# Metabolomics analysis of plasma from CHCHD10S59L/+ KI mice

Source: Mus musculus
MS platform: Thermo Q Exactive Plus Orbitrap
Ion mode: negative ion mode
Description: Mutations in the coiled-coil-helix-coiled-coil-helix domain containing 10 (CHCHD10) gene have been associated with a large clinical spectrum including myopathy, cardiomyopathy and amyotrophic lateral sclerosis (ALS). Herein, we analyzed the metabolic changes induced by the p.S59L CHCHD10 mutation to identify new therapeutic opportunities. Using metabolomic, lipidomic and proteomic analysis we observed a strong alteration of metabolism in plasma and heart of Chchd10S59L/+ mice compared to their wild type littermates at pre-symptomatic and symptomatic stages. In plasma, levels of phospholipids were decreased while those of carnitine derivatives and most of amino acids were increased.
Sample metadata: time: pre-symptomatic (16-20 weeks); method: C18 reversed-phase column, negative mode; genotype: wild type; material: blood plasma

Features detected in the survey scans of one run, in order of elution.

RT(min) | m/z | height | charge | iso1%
0.69 | 702.879 | 2.2e5 | - | -
0.69 | 718.855 | 8.8e5 | 1 | 18
0.69 | 802.817 | 8.6e5 | 1 | 26
0.69 | 786.843 | 4.9e5 | - | -
0.69 | 737.838 | 3.1e5 | - | -
0.69 | 854.830 | 2.4e5 | - | -
0.69 | 387.875 | 2.3e5 | - | -
0.69 | 464.877 | 2.3e5 | - | -
0.69 | 742.817 | 1.9e5 | - | -
0.70 | 650.868 | 1.3e6 | 1 | 16
0.70 | 734.830 | 1.2e6 | 1 | 20
0.70 | 818.792 | 6.9e5 | - | -
0.70 | 600.853 | 3.1e5 | - | -
0.70 | 515.895 | 3.0e5 | - | -
0.70 | 766.778 | 4.8e5 | - | -
0.70 | 258.918 | 3.1e5 | - | -
0.70 | 516.888 | 1.9e5 | - | -
0.70 | 844.798 | 1.9e5 | 1 | 48
0.71 | 834.765 | 3.7e5 | - | -
0.71 | 805.826 | 2.9e5 | - | -
0.71 | 616.827 | 2.8e5 | - | -
0.71 | 847.806 | 2.6e5 | - | -
0.71 | 839.819 | 2.1e5 | - | -
0.71 | 820.793 | 1.9e5 | - | -
0.71 | 455.863 | 1.9e5 | - | -
0.71 | 614.829 | 1.2e6 | - | -
0.71 | 682.817 | 1.1e6 | 1 | 13
0.71 | 750.804 | 9.5e5 | - | -
0.71 | 589.902 | 4.5e5 | - | -
0.71 | 813.813 | 4.0e5 | 1 | 42
0.71 | 379.918 | 3.8e5 | - | -
0.71 | 855.793 | 3.4e5 | - | -
0.71 | 787.806 | 2.9e5 | 2 | 59
0.71 | 531.870 | 2.9e5 | - | -
0.71 | 703.845 | 2.8e5 | - | -
0.71 | 819.794 | 2.0e5 | - | -
0.71 | 478.854 | 6.5e5 | - | -
0.71 | 779.820 | 4.9e5 | - | -
0.71 | 741.851 | 4.5e5 | 1 | 70
0.71 | 753.813 | 4.3e5 | - | -
0.71 | 630.803 | 4.2e5 | - | -
0.71 | 821.800 | 3.7e5 | - | -
0.71 | 771.832 | 3.6e5 | 1 | 46
0.71 | 745.826 | 3.1e5 | 1 | 45
0.71 | 532.865 | 3.0e5 | - | -
0.71 | 669.850 | 2.0e5 | - | -
0.72 | 546.842 | 1.0e6 | - | -
0.72 | 326.905 | 8.4e5 | - | -
0.72 | 792.861 | 4.0e5 | - | -
0.72 | 795.794 | 3.2e5 | - | -
0.72 | 312.926 | 1.8e5 | - | -
0.72 | 711.833 | 3.3e5 | - | -
0.72 | 562.815 | 2.9e5 | - | -
0.72 | 751.806 | 2.1e5 | - | -
0.72 | 590.903 | 2.1e5 | - | -
0.73 | 698.791 | 5.3e5 | - | -
0.73 | 410.867 | 4.8e5 | - | -
0.73 | 809.838 | 3.2e5 | - | -
0.73 | 863.780 | 2.6e5 | - | -
0.73 | 719.819 | 2.6e5 | - | -
0.73 | 788.806 | 2.6e5 | - | -
0.73 | 684.816 | 2.5e5 | - | -
0.73 | 761.800 | 2.4e5 | 1 | 74
0.73 | 803.780 | 2.4e5 | 1 | 59
0.73 | 837.773 | 1.9e5 | 1 | 72
0.73 | 724.874 | 6.9e5 | - | -
0.73 | 829.786 | 2.8e5 | - | -
0.73 | 727.807 | 2.4e5 | - | -
0.73 | 599.858 | 2.3e5 | - | -
0.73 | 769.786 | 2.0e5 | - | -
0.74 | 84.989 | 2.6e5 | - | -
0.74 | 112.952 | 2.4e5 | - | -
0.74 | 757.323 | 3.4e5 | - | -
0.75 | 808.835 | 1.2e6 | - | -
0.75 | 386.940 | 5.5e5 | - | -
0.75 | 674.860 | 4.6e5 | - | -
0.75 | 774.840 | 3.4e5 | - | -
0.75 | 697.820 | 2.8e5 | - | -
0.75 | 681.848 | 2.3e5 | - | -
0.75 | 732.860 | 2.0e5 | - | -
0.75 | 798.802 | 1.1e6 | 1 | 50
0.75 | 832.796 | 9.0e5 | - | -
0.75 | 816.822 | 6.4e5 | 1 | 40
0.75 | 723.828 | 4.3e5 | - | -
0.75 | 850.815 | 4.3e5 | 2 | 52
0.75 | 833.298 | 2.7e5 | - | -
0.75 | 646.854 | 2.6e5 | - | -
0.75 | 213.085 | 2.3e5 | - | -
0.75 | 773.297 | 2.2e5 | - | -
0.75 | 849.271 | 2.1e5 | - | -
0.75 | 808.291 | 2.1e5 | - | -
0.75 | 749.337 | 2.0e5 | - | -
0.75 | 842.827 | 2.0e5 | - | -
0.75 | 715.343 | 1.8e5 | - | -
0.75 | 790.815 | 9.7e5 | - | -
0.75 | 780.783 | 7.4e5 | 1 | 63
0.75 | 765.809 | 7.2e5 | - | -
0.75 | 823.762 | 3.5e5 | - | -
0.75 | 266.939 | 3.2e5 | - | -
0.75 | 831.750 | 2.5e5 | - | -
0.75 | 662.828 | 2.3e5 | - | -
0.75 | 817.323 | 2.3e5 | 2 | 111
0.75 | 774.297 | 2.0e5 | - | -
0.76 | 181.976 | 8.7e5 | - | -
0.76 | 738.802 | 8.6e5 | - | -
0.76 | 782.828 | 8.5e5 | 1 | 36
0.76 | 748.835 | 8.3e5 | - | -
0.76 | 866.790 | 7.5e5 | 1 | 60
0.76 | 714.841 | 6.5e5 | - | -
0.76 | 680.846 | 5.1e5 | - | -
0.76 | 518.817 | 4.1e5 | - | -
0.76 | 182.977 | 3.5e5 | - | -
0.76 | 765.310 | 3.2e5 | - | -
0.76 | 712.795 | 3.2e5 | - | -
0.76 | 730.815 | 1.1e6 | 1 | 38
0.76 | 814.776 | 8.5e5 | 1 | 68
0.76 | 858.803 | 7.1e5 | 1 | 42
0.76 | 833.796 | 5.5e5 | - | -
0.76 | 706.853 | 3.9e5 | - | -
0.76 | 212.920 | 3.3e5 | - | -
0.76 | 865.743 | 2.5e5 | - | -
0.76 | 741.349 | 2.3e5 | - | -
0.76 | 532.793 | 2.1e5 | - | -
0.76 | 810.836 | 2.1e5 | - | -
0.76 | 689.336 | 2.0e5 | - | -
0.76 | 739.303 | 2.0e5 | - | -
0.76 | 850.272 | 2.0e5 | 2 | 94
0.77 | 764.809 | 1.1e6 | - | -
0.77 | 806.789 | 1.1e6 | 1 | 53
0.77 | 736.756 | 8.8e5 | - | -
0.77 | 696.821 | 6.2e5 | - | -
0.77 | 448.832 | 4.8e5 | - | -
0.77 | 822.763 | 4.4e5 | - | -
0.77 | 791.317 | 4.2e5 | 2 | 109
0.77 | 799.304 | 3.7e5 | 1 | 49
0.77 | 654.839 | 3.5e5 | - | -
0.77 | 859.305 | 3.0e5 | 2 | 100
0.77 | 864.743 | 2.8e5 | - | -
0.77 | 731.317 | 2.8e5 | 1 | 43
0.77 | 867.290 | 2.5e5 | 1 | 61
0.77 | 783.330 | 2.3e5 | 2 | 133
0.77 | 781.284 | 2.2e5 | - | -
0.77 | 752.730 | 2.1e5 | - | -
0.77 | 698.866 | 2.0e5 | - | -
0.77 | 697.322 | 1.8e5 | - | -
0.77 | 516.819 | 1.3e6 | - | -
0.77 | 804.744 | 1.2e6 | 1 | 15
0.77 | 848.770 | 8.0e5 | 1 | 86
0.77 | 746.789 | 7.6e5 | 1 | 41
0.77 | 668.769 | 5.7e5 | - | -
0.77 | 739.802 | 5.0e5 | - | -
0.77 | 296.883 | 4.3e5 | - | -
0.77 | 600.781 | 4.1e5 | - | -
0.77 | 807.292 | 3.7e5 | 2 | 158
0.77 | 738.755 | 3.7e5 | - | -
0.77 | 825.311 | 3.4e5 | - | -
0.77 | 670.767 | 3.3e5 | - | -
0.77 | 749.834 | 3.0e5 | - | -
0.77 | 754.776 | 2.8e5 | 1 | 75
0.77 | 670.814 | 2.8e5 | - | -
0.77 | 723.329 | 2.4e5 | - | -
0.77 | 830.750 | 2.2e5 | - | -
0.77 | 838.737 | 1.8e5 | - | -
0.78 | 722.828 | 9.1e5 | - | -
0.78 | 841.284 | 3.0e5 | - | -
0.78 | 157.011 | 2.4e5 | - | -
0.78 | 681.349 | 1.9e5 | - | -
0.78 | 222.049 | 4.1e5 | - | -
0.78 | 820.718 | 2.0e5 | - | -
0.79 | 173.104 | 5.1e5 | - | -
0.79 | 241.092 | 3.9e5 | - | -
0.79 | 375.986 | 2.9e5 | - | -
0.79 | 391.959 | 2.6e5 | - | -
0.79 | 851.811 | 2.0e5 | - | -
0.79 | 611.897 | 1.9e5 | - | -
0.79 | 172.022 | 1.3e6 | - | -
0.79 | 115.919 | 1.2e6 | - | -
0.79 | 652.923 | 9.2e5 | - | -
0.79 | 516.947 | 7.5e5 | - | -
0.79 | 563.881 | 6.7e5 | - | -
0.79 | 704.937 | 5.9e5 | - | -
0.79 | 699.856 | 5.7e5 | - | -
0.79 | 531.932 | 5.4e5 | - | -
0.79 | 720.911 | 5.4e5 | 1 | 19
0.79 | 788.899 | 5.2e5 | - | -
0.79 | 307.998 | 4.1e5 | - | -
0.79 | 199.033 | 3.5e5 | - | -
0.79 | 736.885 | 3.4e5 | - | -
0.79 | 600.909 | 3.0e5 | - | -
0.79 | 804.872 | 2.8e5 | - | -
0.79 | 459.947 | 2.5e5 | - | -
0.79 | 132.922 | 2.2e5 | - | -
0.79 | 240.010 | 2.2e5 | - | -
0.79 | 443.973 | 2.0e5 | - | -
0.79 | 532.922 | 1.9e5 | - | -
0.79 | 343.944 | 1.3e6 | - | -
0.79 | 500.974 | 1.2e6 | - | -
0.79 | 485.000 | 1.1e6 | 1 | 11
0.79 | 568.961 | 1.1e6 | - | -
0.79 | 479.919 | 1.0e6 | - | -
